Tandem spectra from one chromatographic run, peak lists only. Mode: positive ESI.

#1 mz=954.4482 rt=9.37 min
(86.0972, 263);
(125.0003, 146);
(184.0738, 1000);
(185.0774, 53);
(198.0895, 65);
(954.4542, 175)

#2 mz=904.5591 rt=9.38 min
(86.0972, 182);
(125.0002, 96);
(184.0738, 1000);
(904.5624, 133)

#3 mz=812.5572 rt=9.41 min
(60.0817, 33);
(86.0972, 179);
(125.0002, 101);
(184.0737, 1000);
(185.0771, 30);
(812.5575, 111)

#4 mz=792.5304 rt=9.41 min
(59.0613, 41);
(60.0817, 40);
(86.0972, 176);
(125.0003, 102);
(184.0738, 1000);
(756.5555, 66);
(792.5306, 72)

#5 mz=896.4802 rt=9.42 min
(86.0972, 192);
(125.0003, 117);
(184.0738, 1000);
(185.0776, 83)

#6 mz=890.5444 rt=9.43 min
(86.0972, 194);
(125.0002, 107);
(184.0737, 1000);
(890.5471, 125)

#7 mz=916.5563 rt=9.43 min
(86.0972, 187);
(125.0003, 114);
(184.0738, 1000);
(185.0775, 38);
(916.5562, 117)

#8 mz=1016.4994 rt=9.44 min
(86.0972, 307);
(91.9301, 87);
(125.0002, 175);
(139.0160, 31);
(184.0738, 1000);
(185.0772, 62);
(198.0896, 81);
(1016.4907, 173)

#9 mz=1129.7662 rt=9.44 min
(86.0975, 306);
(91.9290, 305);
(91.9353, 101);
(104.1076, 42);
(125.0000, 165);
(154.8130, 39);
(184.0738, 1000);
(201.1243, 45);
(285.0455, 44);
(314.0902, 42);
(333.3238, 39);
(480.8659, 43);
(496.9188, 52);
(549.7169, 46);
(669.2184, 47);
(1026.9098, 47);
(1129.7622, 59)

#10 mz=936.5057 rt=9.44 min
(86.0972, 199);
(91.9336, 41);
(125.0001, 126);
(184.0738, 1000);
(185.0772, 44);
(936.5056, 128)

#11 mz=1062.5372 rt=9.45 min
(86.0972, 264);
(98.9849, 37);
(125.0002, 163);
(184.0738, 1000);
(185.0772, 63);
(1062.5396, 181)

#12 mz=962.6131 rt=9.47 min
(86.0972, 195);
(91.9336, 32);
(125.0002, 113);
(184.0737, 1000);
(185.0771, 43);
(904.5609, 143);
(905.5610, 57)

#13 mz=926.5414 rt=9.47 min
(71.0737, 45);
(86.0973, 366);
(125.0000, 128);
(146.9820, 121);
(184.0738, 1000);
(185.0778, 75);
(671.5220, 264);
(672.5225, 79);
(867.4643, 96);
(926.5424, 339)

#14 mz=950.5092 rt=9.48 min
(86.0972, 211);
(125.0002, 109);
(184.0738, 1000);
(185.0773, 64);
(198.0897, 32);
(891.5469, 35);
(892.5430, 125);
(893.5439, 35);
(950.5110, 93)

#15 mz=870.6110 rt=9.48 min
(86.0973, 152);
(91.9319, 65);
(125.0002, 76);
(184.0738, 1000);
(812.5561, 137);
(813.5595, 42)

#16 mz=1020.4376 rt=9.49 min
(86.0972, 317);
(91.9308, 67);
(98.9846, 30);
(125.0004, 132);
(184.0739, 1000);
(185.0776, 56);
(198.0898, 54);
(1020.4433, 310)

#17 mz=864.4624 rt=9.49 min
(60.0817, 44);
(86.0972, 250);
(125.0003, 149);
(184.0738, 1000);
(185.0772, 98);
(864.4676, 105)

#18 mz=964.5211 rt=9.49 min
(86.0972, 224);
(91.9335, 44);
(125.0004, 122);
(184.0738, 1000);
(185.0771, 61);
(905.5551, 37);
(906.5605, 126);
(907.5582, 37);
(964.5262, 115)

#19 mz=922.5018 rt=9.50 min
(86.0972, 157);
(102.1285, 31);
(125.0003, 117);
(184.0738, 1000);
(185.0773, 72);
(922.5038, 67)

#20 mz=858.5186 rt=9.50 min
(60.0817, 47);
(86.0972, 250);
(125.0003, 110);
(184.0737, 1000);
(198.0894, 112);
(858.5187, 188)

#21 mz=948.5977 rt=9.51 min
(86.0972, 198);
(125.0003, 118);
(184.0737, 1000);
(185.0777, 40);
(890.5443, 157);
(891.5488, 52)

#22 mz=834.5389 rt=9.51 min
(86.0972, 307);
(91.9328, 123);
(124.9999, 112);
(146.9819, 132);
(184.0737, 1000);
(615.4955, 276);
(616.4997, 55);
(775.4623, 53);
(784.5782, 53);
(834.5330, 177)

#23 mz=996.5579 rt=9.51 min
(86.0972, 235);
(91.9284, 34);
(125.0003, 127);
(184.0737, 1000);
(185.0778, 51);
(996.5627, 128)

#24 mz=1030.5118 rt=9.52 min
(86.0972, 291);
(91.9319, 113);
(125.0003, 134);
(184.0738, 1000);
(185.0768, 69);
(198.0900, 52);
(1030.5137, 245)

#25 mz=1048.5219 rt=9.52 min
(86.0972, 244);
(91.9279, 56);
(91.9343, 47);
(125.0003, 148);
(184.0738, 1000);
(185.0771, 52);
(1048.5226, 199)

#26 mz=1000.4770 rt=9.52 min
(86.0972, 234);
(125.0002, 150);
(184.0738, 1000);
(185.0770, 72)

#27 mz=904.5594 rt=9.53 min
(86.0972, 186);
(125.0003, 104);
(184.0737, 1000);
(904.5634, 140)

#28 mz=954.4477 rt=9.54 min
(71.0738, 33);
(86.0972, 259);
(125.0002, 133);
(184.0737, 1000);
(185.0770, 61);
(198.0895, 53);
(954.4523, 151)

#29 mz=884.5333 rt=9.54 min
(86.0972, 191);
(91.9292, 38);
(125.0003, 105);
(184.0738, 1000);
(185.0777, 67);
(884.5275, 61)

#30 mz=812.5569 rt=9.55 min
(60.0817, 36);
(86.0972, 174);
(125.0002, 101);
(184.0737, 1000);
(812.5579, 108)

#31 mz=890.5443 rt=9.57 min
(86.0971, 170);
(125.0002, 102);
(184.0736, 1000);
(185.0771, 31);
(890.5456, 120)

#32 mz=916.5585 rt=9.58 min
(86.0972, 202);
(125.0002, 111);
(184.0737, 1000);
(185.0770, 42);
(916.5559, 120)

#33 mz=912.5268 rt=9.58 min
(71.0738, 100);
(73.0568, 34);
(86.0972, 620);
(87.1007, 35);
(91.9321, 161);
(125.0003, 122);
(146.9821, 312);
(184.0738, 1000);
(185.0763, 47);
(341.3068, 33);
(643.4942, 83);
(657.3992, 36);
(657.5071, 989);
(658.5104, 261);
(853.4504, 206);
(854.4509, 42);
(912.5266, 648)

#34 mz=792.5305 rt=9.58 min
(60.0816, 36);
(86.0973, 182);
(125.0003, 121);
(184.0737, 1000);
(756.5490, 49);
(792.5305, 152)

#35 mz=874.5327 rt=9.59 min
(86.0972, 199);
(91.9302, 43);
(125.0003, 109);
(184.0738, 1000);
(185.0778, 78);
(874.5414, 78)

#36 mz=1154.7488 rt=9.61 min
(83.0500, 187);
(86.0972, 163);
(91.9278, 111);
(91.9340, 157);
(107.0497, 383);
(123.0448, 118);
(163.1120, 564);
(165.0550, 386);
(179.1069, 67);
(184.0741, 552);
(205.1232, 121);
(219.1748, 1000);
(221.1174, 549);
(264.2697, 109);
(415.1726, 270);
(471.2391, 67);
(563.2274, 205);
(579.2229, 404);
(635.2902, 214);
(691.3491, 201);
(745.2845, 233);
(747.4155, 245);
(801.3436, 228);
(802.3527, 64);
(857.4099, 307);
(858.4082, 64);
(913.4681, 196);
(1154.7498, 403)

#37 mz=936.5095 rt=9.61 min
(86.0972, 234);
(91.9321, 66);
(125.0006, 127);
(184.0738, 1000);
(185.0770, 48);
(936.5106, 119)

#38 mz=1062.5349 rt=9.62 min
(86.0972, 259);
(104.1078, 30);
(125.0002, 122);
(184.0738, 1000);
(185.0773, 53);
(1062.5374, 203)

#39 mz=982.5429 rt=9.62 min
(86.0972, 212);
(125.0002, 123);
(184.0737, 1000);
(185.0774, 45);
(982.5497, 142)

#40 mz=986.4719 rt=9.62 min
(86.0972, 213);
(125.0003, 121);
(184.0737, 1000);
(185.0773, 62)

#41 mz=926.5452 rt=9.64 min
(86.0972, 275);
(91.9319, 110);
(125.0002, 105);
(146.9821, 50);
(184.0738, 1000);
(185.0773, 62);
(671.5239, 153);
(867.4670, 32);
(926.5400, 164)

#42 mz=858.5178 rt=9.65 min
(60.0817, 46);
(86.0972, 206);
(125.0002, 107);
(184.0737, 1000);
(198.0896, 34);
(858.5196, 145)

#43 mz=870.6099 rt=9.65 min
(86.0972, 168);
(125.0003, 75);
(184.0738, 1000);
(185.0771, 39);
(812.5573, 192);
(813.5620, 67)

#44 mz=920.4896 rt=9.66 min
(86.0972, 182);
(125.0002, 116);
(184.0737, 1000);
(185.0775, 60)

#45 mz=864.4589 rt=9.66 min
(60.0817, 37);
(86.0972, 238);
(91.9305, 51);
(125.0003, 112);
(184.0737, 1000);
(185.0771, 73);
(864.4711, 66)

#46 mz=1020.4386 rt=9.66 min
(86.0972, 294);
(125.0002, 144);
(184.0738, 1000);
(185.0774, 65);
(198.0895, 69);
(1020.4436, 299)

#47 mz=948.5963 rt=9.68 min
(86.0972, 187);
(125.0002, 89);
(184.0737, 1000);
(185.0773, 37);
(890.5441, 222);
(891.5485, 76)

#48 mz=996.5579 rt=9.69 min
(86.0972, 235);
(91.9290, 33);
(125.0002, 142);
(184.0737, 1000);
(185.0773, 48);
(996.5618, 124)

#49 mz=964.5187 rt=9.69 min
(86.0972, 211);
(125.0002, 122);
(184.0738, 1000);
(185.0776, 67);
(905.5638, 41);
(906.5605, 120);
(907.5620, 33)

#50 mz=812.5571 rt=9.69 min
(86.0972, 162);
(125.0003, 88);
(184.0737, 1000);
(812.5581, 105)

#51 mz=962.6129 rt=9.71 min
(86.0972, 217);
(125.0003, 116);
(184.0738, 1000);
(185.0762, 36);
(904.5607, 162);
(905.5579, 54)

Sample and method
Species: Homo sapiens
MS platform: Q-Exactive
Preparation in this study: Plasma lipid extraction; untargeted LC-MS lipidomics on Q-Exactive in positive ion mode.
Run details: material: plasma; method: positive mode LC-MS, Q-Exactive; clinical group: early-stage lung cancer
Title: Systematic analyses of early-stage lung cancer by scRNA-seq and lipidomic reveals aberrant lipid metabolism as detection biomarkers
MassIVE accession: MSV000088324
